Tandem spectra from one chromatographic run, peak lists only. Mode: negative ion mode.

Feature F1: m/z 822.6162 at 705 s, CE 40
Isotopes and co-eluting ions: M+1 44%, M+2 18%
61.987 (100), 266.944 (7), 64.062 (7), 154.150 (7), 61.077 (6)

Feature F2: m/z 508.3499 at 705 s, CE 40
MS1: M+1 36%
61.987 (100), 446.445 (18), 59.013 (17), 276.783 (17), 241.259 (16), 223.015 (14), 83.062 (14)

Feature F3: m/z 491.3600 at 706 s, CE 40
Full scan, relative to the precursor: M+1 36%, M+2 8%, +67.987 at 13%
301.798 (100), 61.987 (54), 169.949 (53), 359.789 (51), 57.054 (43), 213.982 (43)

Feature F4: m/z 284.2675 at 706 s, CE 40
284.268 (100), 123.980 (5), 93.053 (4), 190.062 (4), 64.094 (4)

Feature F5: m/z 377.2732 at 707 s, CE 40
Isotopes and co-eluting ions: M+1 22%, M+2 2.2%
301.784 (100), 301.821 (45), 148.128 (39), 277.039 (35)

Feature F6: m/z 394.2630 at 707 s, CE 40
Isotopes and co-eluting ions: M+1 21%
61.987 (100), 59.013 (28), 301.803 (13), 312.171 (12), 161.990 (11), 316.178 (10), 227.109 (9), 172.823 (9)

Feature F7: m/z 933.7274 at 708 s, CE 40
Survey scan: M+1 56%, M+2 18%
741.607 (100), 301.788 (27), 274.234 (19), 443.659 (19), 274.786 (17), 74.045 (16)

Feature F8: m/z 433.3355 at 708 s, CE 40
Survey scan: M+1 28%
59.013 (100), 301.811 (13), 301.777 (11), 114.982 (11), 186.107 (10), 58.895 (10), 254.287 (10)

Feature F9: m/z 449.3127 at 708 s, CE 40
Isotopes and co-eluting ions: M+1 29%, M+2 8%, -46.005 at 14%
301.790 (100), 149.093 (47), 400.395 (46), 134.863 (45), 141.170 (40)

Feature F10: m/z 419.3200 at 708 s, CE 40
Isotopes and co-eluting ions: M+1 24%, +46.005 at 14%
59.013 (100), 233.467 (31), 96.125 (31), 61.987 (30), 52.712 (28)

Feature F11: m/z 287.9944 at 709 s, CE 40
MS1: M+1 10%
59.013 (100), 203.973 (6), 158.938 (4), 96.794 (3), 107.447 (3), 87.401 (3), 55.312 (3)

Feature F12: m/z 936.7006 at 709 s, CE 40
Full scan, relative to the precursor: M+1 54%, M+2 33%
301.811 (100), 301.771 (90), 154.833 (52), 325.126 (52), 126.035 (50), 272.812 (49)

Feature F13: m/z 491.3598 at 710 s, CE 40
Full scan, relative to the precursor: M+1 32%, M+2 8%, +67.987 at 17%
301.795 (100), 236.928 (43), 198.992 (41), 427.940 (39), 231.190 (39), 61.987 (33)

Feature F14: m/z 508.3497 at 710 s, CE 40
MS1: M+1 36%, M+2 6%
61.987 (100), 301.806 (54), 301.764 (29), 307.385 (18), 355.731 (17), 217.824 (15)

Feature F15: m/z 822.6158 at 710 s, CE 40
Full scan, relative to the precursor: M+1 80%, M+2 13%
61.987 (100), 622.564 (7), 373.294 (6), 475.819 (6), 63.908 (5)

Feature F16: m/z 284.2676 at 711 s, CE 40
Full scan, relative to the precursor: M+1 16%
284.268 (100), 61.987 (8), 256.112 (4), 55.956 (3)

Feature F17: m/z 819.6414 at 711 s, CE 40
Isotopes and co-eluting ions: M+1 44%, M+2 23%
627.521 (100), 301.801 (91), 759.629 (52), 333.045 (38), 447.392 (35), 245.016 (33), 255.909 (32)

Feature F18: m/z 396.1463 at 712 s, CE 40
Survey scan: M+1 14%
311.169 (100), 61.987 (36), 183.012 (30), 396.146 (15), 301.778 (10), 212.808 (8), 238.896 (7), 375.768 (7)

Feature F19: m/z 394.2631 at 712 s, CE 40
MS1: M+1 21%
61.987 (100), 309.176 (22), 301.804 (15), 59.013 (12), 312.173 (11), 301.771 (10), 223.846 (10), 234.862 (9), 183.011 (9), 75.884 (9), 257.184 (8)

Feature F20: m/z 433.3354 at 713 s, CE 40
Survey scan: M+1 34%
59.013 (100), 301.810 (14), 338.629 (8), 224.362 (8), 61.987 (7), 61.610 (7), 152.603 (7), 139.440 (7), 64.645 (6)

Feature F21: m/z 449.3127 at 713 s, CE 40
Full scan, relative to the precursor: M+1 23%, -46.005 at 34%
301.799 (100), 61.987 (94), 397.228 (70), 401.263 (64), 53.058 (64), 330.949 (64), 108.913 (62)

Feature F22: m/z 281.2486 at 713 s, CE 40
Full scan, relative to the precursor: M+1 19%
281.249 (100), 70.315 (1)

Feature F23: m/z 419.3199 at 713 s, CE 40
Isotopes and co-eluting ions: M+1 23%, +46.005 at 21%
59.013 (100), 301.798 (27), 296.988 (24), 336.225 (24), 133.119 (20), 51.044 (20), 250.129 (20)

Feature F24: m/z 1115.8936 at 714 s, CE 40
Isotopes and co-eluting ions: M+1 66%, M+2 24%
1055.873 (100), 325.006 (8), 831.227 (8), 183.168 (8)

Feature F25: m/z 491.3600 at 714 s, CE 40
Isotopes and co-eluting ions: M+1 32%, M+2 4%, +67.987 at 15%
301.795 (100), 219.061 (27), 146.964 (27), 61.987 (24), 124.018 (22), 440.128 (19), 63.936 (18)

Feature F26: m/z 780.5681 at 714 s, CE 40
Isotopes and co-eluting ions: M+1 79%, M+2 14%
61.987 (100), 301.778 (24), 584.784 (9), 709.245 (9), 86.864 (9)

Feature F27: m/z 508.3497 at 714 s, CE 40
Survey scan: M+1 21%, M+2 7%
61.987 (100), 301.808 (16), 146.144 (14), 61.053 (13)

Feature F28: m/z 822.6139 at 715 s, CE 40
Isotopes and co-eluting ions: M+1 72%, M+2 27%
61.987 (100), 285.406 (5), 231.375 (5), 80.389 (5), 330.745 (5), 100.427 (4), 75.508 (4), 86.376 (4)

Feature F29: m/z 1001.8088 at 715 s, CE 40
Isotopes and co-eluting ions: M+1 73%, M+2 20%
941.788 (100), 687.493 (12), 82.459 (7), 117.443 (6), 77.637 (6), 131.352 (5), 103.631 (5), 69.646 (5)

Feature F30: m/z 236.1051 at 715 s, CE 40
236.104 (100), 177.091 (64), 192.115 (30), 116.016 (17), 61.987 (16), 81.020 (15), 182.098 (13), 51.029 (12)

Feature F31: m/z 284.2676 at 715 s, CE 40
284.268 (100), 209.994 (4), 61.987 (4), 219.081 (3)

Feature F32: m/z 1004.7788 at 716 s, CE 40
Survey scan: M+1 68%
944.791 (100), 301.791 (85), 936.773 (50), 790.000 (48), 231.149 (48), 650.077 (47), 361.118 (46), 465.778 (44), 321.360 (42), 129.929 (41)

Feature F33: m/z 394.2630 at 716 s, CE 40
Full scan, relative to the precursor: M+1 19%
61.987 (100), 309.174 (26), 312.172 (25), 59.013 (18), 243.129 (10), 143.981 (10), 60.038 (9), 50.007 (9), 372.089 (8)

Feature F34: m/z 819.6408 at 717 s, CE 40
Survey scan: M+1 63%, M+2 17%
627.518 (100), 301.786 (96), 759.620 (93), 609.514 (56), 613.676 (46), 302.864 (46), 474.210 (42), 295.110 (42), 94.023 (42), 150.067 (41)

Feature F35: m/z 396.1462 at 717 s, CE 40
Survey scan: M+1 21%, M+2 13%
311.168 (100), 183.012 (29), 61.987 (26), 396.146 (16), 301.793 (9), 328.174 (6), 362.027 (5), 72.026 (5), 68.963 (5)

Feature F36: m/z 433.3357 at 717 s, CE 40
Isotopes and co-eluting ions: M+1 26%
59.012 (100), 301.804 (14), 61.987 (10), 249.309 (6), 352.983 (6), 85.021 (6)

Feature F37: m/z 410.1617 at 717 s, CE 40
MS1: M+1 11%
325.184 (100), 183.012 (23), 61.987 (12), 410.161 (11), 392.240 (5)

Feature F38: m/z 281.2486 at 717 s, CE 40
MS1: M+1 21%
281.249 (100), 281.321 (1), 281.174 (1)

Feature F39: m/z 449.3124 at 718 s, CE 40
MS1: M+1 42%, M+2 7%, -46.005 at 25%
301.798 (100), 85.975 (56), 265.770 (56), 176.825 (55)

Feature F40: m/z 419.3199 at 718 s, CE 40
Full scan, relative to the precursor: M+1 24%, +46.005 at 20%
59.013 (100), 301.778 (34), 263.850 (21), 61.962 (21), 255.830 (21)

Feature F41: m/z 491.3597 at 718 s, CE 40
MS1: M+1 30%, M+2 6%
301.804 (100), 396.804 (19), 268.968 (18), 376.033 (18), 135.151 (17), 61.987 (17), 377.453 (16)

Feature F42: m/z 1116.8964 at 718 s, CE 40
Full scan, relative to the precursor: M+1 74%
1056.873 (100), 301.778 (23), 1026.818 (9), 425.159 (8), 199.803 (7), 175.834 (7)

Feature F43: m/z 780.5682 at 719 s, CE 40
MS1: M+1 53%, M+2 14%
61.987 (100), 301.783 (9), 705.597 (6), 331.659 (6), 487.991 (6), 173.048 (6), 362.248 (6)

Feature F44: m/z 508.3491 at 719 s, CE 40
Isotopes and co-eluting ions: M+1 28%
61.987 (100), 59.012 (22), 57.928 (13), 196.244 (13), 327.952 (13)

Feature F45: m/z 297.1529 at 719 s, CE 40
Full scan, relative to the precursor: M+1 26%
297.153 (100), 183.011 (41), 184.019 (4), 197.027 (2), 170.004 (2), 79.956 (2), 202.082 (2), 59.012 (1), 76.878 (1), 215.985 (1), 130.920 (1)

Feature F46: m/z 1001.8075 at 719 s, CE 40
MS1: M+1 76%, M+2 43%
941.785 (100), 301.778 (12), 687.489 (9), 77.019 (4), 437.513 (4), 702.688 (3), 897.588 (3), 290.780 (3)

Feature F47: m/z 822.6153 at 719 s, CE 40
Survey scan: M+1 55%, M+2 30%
61.987 (100), 301.785 (4), 174.809 (4), 202.882 (3), 120.013 (3)

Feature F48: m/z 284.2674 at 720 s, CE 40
284.268 (100), 61.987 (5), 212.073 (3), 59.988 (3)

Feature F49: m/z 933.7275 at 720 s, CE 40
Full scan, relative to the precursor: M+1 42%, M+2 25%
301.790 (100), 741.608 (72), 873.700 (19), 353.130 (15), 248.107 (15), 423.240 (14), 752.800 (13), 117.083 (12)

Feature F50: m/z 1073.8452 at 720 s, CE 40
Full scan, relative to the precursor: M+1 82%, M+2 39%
1013.826 (100), 941.783 (21), 997.786 (17), 759.523 (11), 301.792 (8), 976.991 (7), 623.018 (6), 118.158 (6)

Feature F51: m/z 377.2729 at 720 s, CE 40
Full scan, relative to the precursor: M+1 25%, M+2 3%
301.790 (100), 61.987 (97), 208.258 (68), 67.983 (56)

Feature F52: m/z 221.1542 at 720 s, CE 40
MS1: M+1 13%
221.154 (100), 61.987 (4), 216.782 (4), 55.952 (3)

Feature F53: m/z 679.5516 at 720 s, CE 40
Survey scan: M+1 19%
59.013 (100), 153.269 (24), 182.682 (23), 77.377 (22), 512.707 (22), 63.303 (21)

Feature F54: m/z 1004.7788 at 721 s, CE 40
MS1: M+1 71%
944.787 (100), 301.795 (73), 339.103 (31), 297.037 (29), 799.519 (28), 86.953 (27)

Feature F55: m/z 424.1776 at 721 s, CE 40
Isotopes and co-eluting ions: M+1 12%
339.201 (100), 301.802 (50), 61.987 (27), 183.011 (26), 424.177 (23), 68.980 (12), 165.997 (11), 73.082 (10)

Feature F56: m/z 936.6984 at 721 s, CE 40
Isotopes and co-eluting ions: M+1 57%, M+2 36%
862.636 (100), 128.151 (93), 582.649 (84), 301.803 (80), 744.619 (80), 513.915 (80), 475.445 (79), 94.056 (78)

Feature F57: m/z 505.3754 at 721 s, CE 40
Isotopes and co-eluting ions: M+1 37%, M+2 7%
59.013 (100), 445.352 (7), 301.802 (2)

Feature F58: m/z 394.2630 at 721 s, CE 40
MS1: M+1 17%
61.987 (100), 59.013 (21), 312.172 (20), 309.174 (15), 96.959 (13), 301.803 (13), 326.187 (9), 138.967 (8), 125.834 (8), 58.900 (8), 94.119 (7)

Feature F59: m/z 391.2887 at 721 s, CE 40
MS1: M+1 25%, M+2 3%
59.013 (100)

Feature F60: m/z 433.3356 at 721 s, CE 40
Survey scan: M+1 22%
59.013 (100), 301.804 (8), 257.213 (7), 61.987 (6), 331.267 (5)

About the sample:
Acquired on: Thermo Q Exactive HF hybrid Orbitrap
Study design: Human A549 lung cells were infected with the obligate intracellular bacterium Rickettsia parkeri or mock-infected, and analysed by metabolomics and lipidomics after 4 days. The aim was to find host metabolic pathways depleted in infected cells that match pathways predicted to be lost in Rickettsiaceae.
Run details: run type: blank
Data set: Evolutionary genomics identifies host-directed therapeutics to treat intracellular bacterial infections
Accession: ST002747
